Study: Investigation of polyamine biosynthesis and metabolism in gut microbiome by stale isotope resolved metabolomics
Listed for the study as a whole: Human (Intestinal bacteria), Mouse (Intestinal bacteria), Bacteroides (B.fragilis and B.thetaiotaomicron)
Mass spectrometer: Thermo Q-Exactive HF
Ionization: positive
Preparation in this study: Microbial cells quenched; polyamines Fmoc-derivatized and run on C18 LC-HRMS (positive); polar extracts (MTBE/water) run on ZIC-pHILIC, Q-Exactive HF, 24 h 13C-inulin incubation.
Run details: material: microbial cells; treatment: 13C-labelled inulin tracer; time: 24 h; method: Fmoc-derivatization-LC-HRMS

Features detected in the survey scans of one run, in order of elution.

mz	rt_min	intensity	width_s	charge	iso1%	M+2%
130.1542	4.77	2.1e6	11	-	-	-
136.0213	4.77	1.8e6	13	-	-	-
87.0809	4.78	8.2e5	25	-	-	-
95.0858	4.78	6.1e5	88	-	-	-
91.0393	4.78	1.8e6	7	-	-	-
139.1115	4.78	1.4e6	152	1	18	-
513.2863	4.78	9.5e5	6	2	69	-
217.1066	4.79	2.8e6	7	-	-	-
173.0806	4.79	6.4e5	7	-	-	-
114.0915	4.80	2.1e6	5	-	-	-
284.1388	4.80	8.6e5	5	1	24	-
89.0601	4.81	4.4e6	2	-	-	-
213.1593	4.81	2.0e6	6	1	12	-
79.0548	4.81	1.7e6	5	-	-	-
102.1280	4.82	3.5e6	5	-	-	-
88.1125	4.82	2.2e6	15	-	-	-
102.0132	4.82	6.1e5	174	-	-	-
80.0500	4.83	1.1e6	9	-	-	-
101.0963	4.84	1.6e6	2	-	-	-
89.0601	4.86	4.1e6	3	-	-	-
130.1544	4.86	2.2e6	11	-	-	-
130.1186	4.86	7.4e5	3	1	7	-
116.0527	4.87	2.0e6	4	-	-	-
79.0548	4.87	1.8e6	4	1	9	-
101.0964	4.87	1.6e6	1	-	-	-
218.2111	4.87	3.1e6	5	1	16	-
300.1517	4.88	2.3e6	6	1	12	-
130.1545	4.88	3.0e6	18	-	-	-
147.0649	4.88	1.9e6	6	1	7	10
119.0855	4.88	1.5e6	7	1	10	-
619.2713	4.88	8.3e5	5	1	35	14
130.1992	4.89	7.4e5	4	-	-	-
843.4205	4.89	6.6e5	5	-	-	-
111.0442	4.89	6.1e5	7	-	-	-
174.1850	4.90	3.5e6	5	1	12	-
821.4385	4.90	2.7e6	5	1	43	-
411.2231	4.90	2.6e6	6	2	48	-
129.0547	4.90	2.1e6	6	1	9	-
130.1228	4.90	1.2e6	11	-	-	-
321.1302	4.90	2.2e6	7	-	-	-
114.0915	4.90	2.2e6	5	-	-	-
130.1642	4.90	1.9e6	9	-	-	-
107.0857	4.90	9.1e5	5	-	-	-
316.1748	4.90	6.9e5	5	-	-	-
91.0393	4.91	1.6e6	2	-	-	-
101.0964	4.91	1.6e6	3	-	-	-
89.0601	4.91	4.1e6	1	-	-	-
102.1280	4.91	3.3e6	3	-	-	-
80.0500	4.92	1.2e6	3	-	-	-
131.1560	4.92	1.1e6	13	-	-	-
102.0916	4.93	8.5e5	107	-	-	-
102.1280	4.95	3.3e6	2	-	-	-
149.0447	4.95	1.1e6	4	-	-	-
114.0914	4.95	2.1e6	3	-	-	-
163.1326	4.95	1.6e6	35	-	-	-
614.3020	4.96	1.8e6	6	-	-	-
130.1201	4.98	6.4e5	2	-	-	-
101.0963	4.98	1.6e6	7	1	9	-
257.9375	4.98	8.6e5	5	-	-	-
89.0601	4.99	4.4e6	8	-	-	-
81.0704	4.99	2.0e6	3	-	-	-
91.0393	4.99	1.8e6	5	-	-	-
149.0446	4.99	1.6e6	4	1	7	9
167.0551	4.99	8.9e5	6	-	-	-
130.1984	4.99	8.3e5	3	-	-	-
262.2371	5.00	3.1e6	5	1	16	-
88.1125	5.00	2.3e6	10	-	-	-
627.3157	5.00	1.0e6	6	1	43	10
310.1649	5.01	8.4e5	5	2	35	-
102.1280	5.02	3.2e6	2	-	-	-
218.2110	5.02	2.5e6	5	1	12	-
91.0393	5.02	1.8e6	2	-	-	-
130.1190	5.02	8.0e5	4	-	-	-
243.0871	5.04	8.6e5	5	1	16	-
234.2059	5.04	7.9e5	5	1	15	-
81.0704	5.04	2.1e6	4	-	-	-
179.1176	5.04	1.1e6	5	-	-	-
130.1992	5.04	7.4e5	2	-	-	-
102.1280	5.06	3.4e6	6	-	-	-
328.1609	5.06	1.8e6	5	1	14	-
650.8493	5.06	8.4e5	6	1	36	-
130.1227	5.07	1.2e6	3	-	-	-
130.1181	5.07	6.5e5	1	-	-	-
506.2392	5.08	1.1e6	5	1	28	6
651.3509	5.08	7.8e5	5	-	-	-
445.7454	5.09	2.7e6	7	2	34	-
130.1191	5.09	8.0e5	3	1	10	-
889.4798	5.10	1.3e6	7	1	51	19
445.2438	5.11	5.1e6	7	1	18	-
114.0914	5.11	2.2e6	1	-	-	-
131.1560	5.11	1.1e6	7	-	-	-
214.0494	5.12	1.7e6	5	1	13	-
130.1989	5.12	6.9e5	5	-	-	-
130.1226	5.13	1.2e6	4	-	-	-
962.4960	5.13	9.5e5	6	1	68	19
116.0527	5.14	1.8e6	3	-	-	-
91.0393	5.14	1.6e6	3	-	-	-
114.0914	5.14	2.3e6	10	-	-	-
163.1326	5.14	2.2e6	15	-	-	-
247.1437	5.14	6.7e5	5	1	18	-
146.0599	5.14	6.4e5	5	-	-	-
88.1126	5.15	2.1e6	3	-	-	-
136.0213	5.15	1.7e6	5	1	9	-
215.1573	5.17	1.6e6	5	1	12	-
91.0393	5.17	1.5e6	2	-	-	-
130.1187	5.17	8.1e5	3	-	-	-
102.1280	5.18	3.5e6	2	-	-	-
79.0548	5.18	1.6e6	7	1	10	-
116.0527	5.18	2.0e6	5	-	-	-
115.1118	5.18	1.1e6	10	-	-	-
91.0393	5.19	1.7e6	3	-	-	-
130.1988	5.19	8.1e5	3	-	-	-
130.1221	5.19	8.2e5	4	-	-	-
88.1126	5.20	2.1e6	3	-	-	-
158.0026	5.22	2.3e6	8	-	-	-
79.0548	5.22	1.5e6	7	-	-	-
219.0565	5.22	8.4e5	9	1	16	-
344.2060	5.22	6.1e5	5	1	20	-
89.0601	5.22	4.1e6	8	-	-	-
91.0393	5.23	1.8e6	2	-	-	-
115.1118	5.23	1.1e6	9	-	-	-
108.0527	5.23	9.5e5	23	-	-	-
299.1483	5.24	7.3e5	6	-	-	-
130.1990	5.24	8.2e5	4	-	-	-
88.1125	5.25	2.3e6	2	-	-	-
165.0755	5.25	6.2e5	5	-	-	-
136.0213	5.26	1.8e6	14	-	-	-
85.0653	5.26	1.1e6	28	-	-	-
102.1280	5.27	3.3e6	2	-	-	-
130.1194	5.27	7.8e5	3	-	-	-
88.1125	5.30	2.3e6	5	-	-	-
114.0915	5.30	2.1e6	2	-	-	-
118.0652	5.30	8.7e5	5	-	-	-
91.0394	5.31	1.7e6	4	1	7	-
383.1607	5.33	7.9e5	5	-	-	-
79.0548	5.34	1.6e6	3	-	-	-
80.0500	5.34	1.3e6	10	-	-	-
130.1228	5.34	1.2e6	11	-	-	-
130.1982	5.34	7.8e5	2	-	-	-
130.1537	5.35	1.9e6	3	1	7	-
101.0964	5.35	1.6e6	9	-	-	-
222.1848	5.35	8.0e5	5	1	15	-
130.1629	5.35	1.3e6	2	-	-	-
80.0500	5.35	1.1e6	4	-	-	-
131.1560	5.36	1.1e6	10	-	-	-
130.1189	5.36	8.2e5	3	-	-	-
130.1540	5.37	2.3e6	5	-	-	-
91.0394	5.37	1.6e6	2	-	-	-
79.0548	5.37	1.5e6	2	-	-	-
545.3019	5.37	6.2e5	5	2	74	-
114.0915	5.37	2.1e6	5	-	-	-
88.1126	5.37	1.8e6	3	-	-	-
115.1118	5.38	1.0e6	5	-	-	-
102.1280	5.38	3.5e6	8	-	-	-
81.0704	5.38	1.9e6	14	-	-	-
91.0394	5.39	1.8e6	2	-	-	-
130.0652	5.39	8.1e5	5	-	-	-
176.0704	5.40	1.5e6	6	-	-	-
114.0915	5.41	2.2e6	4	-	-	-
101.0964	5.41	1.5e6	3	-	-	-
130.1991	5.41	7.5e5	5	-	-	-
79.0548	5.42	1.6e6	7	-	-	-
89.0601	5.42	4.0e6	3	-	-	-
116.0527	5.42	2.0e6	14	-	-	-
331.2042	5.43	9.4e5	5	-	-	-
130.1180	5.43	7.2e5	2	-	-	-
80.0500	5.43	1.2e6	8	-	-	-
130.1541	5.44	2.2e6	5	-	-	-
497.2387	5.44	7.8e5	5	1	35	-
347.1833	5.45	9.0e5	7	2	39	-
130.1194	5.45	8.4e5	6	1	6	-
390.1442	5.46	1.1e6	4	1	25	-
130.1227	5.46	1.0e6	8	1	5	-
456.2121	5.46	7.5e5	4	1	31	-
114.0914	5.46	2.1e6	7	-	-	-
136.0213	5.47	1.8e6	11	-	-	-
488.2284	5.49	3.0e6	5	1	31	6
102.1280	5.49	3.3e6	3	-	-	-
88.1125	5.49	2.3e6	5	-	-	-
130.1548	5.50	2.5e6	2	-	-	-
102.1280	5.50	3.3e6	5	-	-	-
470.2277	5.50	2.2e6	5	1	27	7
91.0393	5.50	1.7e6	2	-	-	-
89.0601	5.51	4.1e6	9	-	-	-
104.0497	5.51	3.5e6	5	1	9	-
116.0527	5.51	1.9e6	4	-	-	-
79.0548	5.52	1.5e6	3	-	-	-
144.1381	5.53	6.3e5	8	-	-	-
400.1962	5.54	2.2e6	5	1	38	30
121.0647	5.54	6.1e5	23	-	-	-
101.0964	5.55	1.6e6	4	1	9	-
88.1125	5.56	2.2e6	5	-	-	-
158.0026	5.57	2.0e6	9	-	-	-
498.2228	5.57	9.5e5	4	1	28	-
102.1280	5.58	3.5e6	4	-	-	-
397.2110	5.58	2.3e6	5	1	27	6
81.0704	5.58	2.1e6	5	-	-	-
416.1799	5.58	1.4e6	5	-	-	-
418.1866	5.59	3.8e6	6	-	-	-
417.1833	5.59	2.3e6	6	-	-	-
